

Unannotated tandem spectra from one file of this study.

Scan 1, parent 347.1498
strong (>30%): 295.1435
medium (5-30%): 296.1466
